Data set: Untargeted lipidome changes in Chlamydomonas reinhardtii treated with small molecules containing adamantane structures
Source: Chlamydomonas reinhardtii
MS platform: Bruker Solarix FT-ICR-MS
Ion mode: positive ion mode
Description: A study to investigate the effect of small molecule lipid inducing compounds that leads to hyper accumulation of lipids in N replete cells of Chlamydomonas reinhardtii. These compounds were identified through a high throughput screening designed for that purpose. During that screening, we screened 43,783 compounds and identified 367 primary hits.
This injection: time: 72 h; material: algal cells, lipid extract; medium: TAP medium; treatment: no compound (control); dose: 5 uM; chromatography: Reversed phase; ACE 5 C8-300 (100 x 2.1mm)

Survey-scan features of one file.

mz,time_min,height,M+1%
735.034,26.74,2.4e6,-
734.977,26.74,2.2e6,-
735.211,26.75,4.6e6,-
1924.208,26.75,3.0e6,-
736.774,26.75,2.0e6,-
734.184,26.75,1.8e6,-
735.748,26.76,6.3e6,-
1585.212,26.76,2.2e6,93
1452.835,26.78,7.0e6,-
245.528,26.78,3.1e6,-
893.495,26.78,2.5e6,-
766.388,26.78,1.8e6,56
776.566,26.79,6.3e6,55
867.630,26.79,6.1e6,-
735.800,26.79,4.4e6,-
735.060,26.79,2.1e6,-
756.586,26.79,1.7e6,-
776.410,26.79,1.7e6,52
735.851,26.80,2.9e6,-
735.896,26.80,1.9e6,-
433.322,26.80,1.8e6,62
433.342,26.80,1.7e6,-
1453.840,26.81,6.1e6,-
768.617,26.81,5.2e6,-
819.645,26.81,5.0e6,62
749.581,26.81,4.8e6,71
396.315,26.81,3.6e6,50
792.368,26.81,2.4e6,-
734.170,26.81,1.8e6,-
264.208,26.81,1.7e6,54
871.336,26.81,1.7e6,65
244.856,26.82,5.8e6,-
383.317,26.82,2.8e6,42
380.288,26.83,6.3e6,49
820.599,26.83,2.4e6,36
928.340,26.83,1.8e6,56
928.505,26.84,7.1e6,54
776.525,26.84,5.8e6,59
154.423,26.84,4.4e6,-
383.308,26.85,5.0e6,55
396.306,26.85,4.4e6,47
749.551,26.85,3.1e6,-
737.481,26.85,2.6e6,-
818.575,26.85,2.2e6,-
873.523,26.85,2.0e6,-
255.543,26.85,1.8e6,54
383.294,26.86,5.9e6,54
154.426,26.86,4.3e6,-
154.421,26.86,2.3e6,-
154.431,26.86,1.7e6,-
734.318,26.88,6.8e6,-
734.288,26.88,5.5e6,-
183.637,26.88,4.9e6,-
819.593,26.88,4.6e6,-
154.427,26.88,3.6e6,-
1452.422,26.88,1.8e6,87
765.011,26.88,1.7e6,-
396.290,26.89,5.7e6,49
1928.348,26.89,4.3e6,-
929.573,26.89,3.7e6,45
735.246,26.89,1.9e6,-
894.706,26.91,4.2e6,-
792.506,26.92,7.5e6,51
749.566,26.92,2.0e6,-
867.695,26.93,1.7e6,-
928.429,26.94,3.1e6,53
776.469,26.94,1.7e6,-
868.502,26.95,5.8e6,61
819.643,26.95,4.4e6,-
646.361,26.95,2.8e6,-
880.688,26.95,1.8e6,76
871.543,26.96,7.7e6,61
928.595,26.96,5.7e6,-
1945.089,26.98,2.9e6,-
434.362,26.98,2.5e6,-
894.730,26.99,4.8e6,-
434.346,27.00,5.1e6,61
734.315,27.00,3.8e6,-
816.617,27.00,2.8e6,55
183.661,27.00,1.7e6,-
894.645,27.01,5.2e6,-
1454.676,27.01,4.7e6,84
894.677,27.01,3.1e6,-
1688.894,27.01,1.9e6,-
782.550,27.01,1.8e6,-
464.265,27.01,1.8e6,-
1453.668,27.01,1.7e6,-
766.591,27.02,4.7e6,-
929.598,27.02,3.3e6,-
842.502,27.02,2.6e6,56
895.580,27.02,1.7e6,-
842.565,27.03,6.8e6,61
183.642,27.03,6.3e6,-
1936.712,27.03,5.6e6,-
421.324,27.03,5.0e6,55
816.669,27.03,2.9e6,63
421.340,27.03,2.8e6,53
894.521,27.03,2.3e6,-
1688.995,27.03,2.0e6,100
895.732,27.04,3.1e6,-
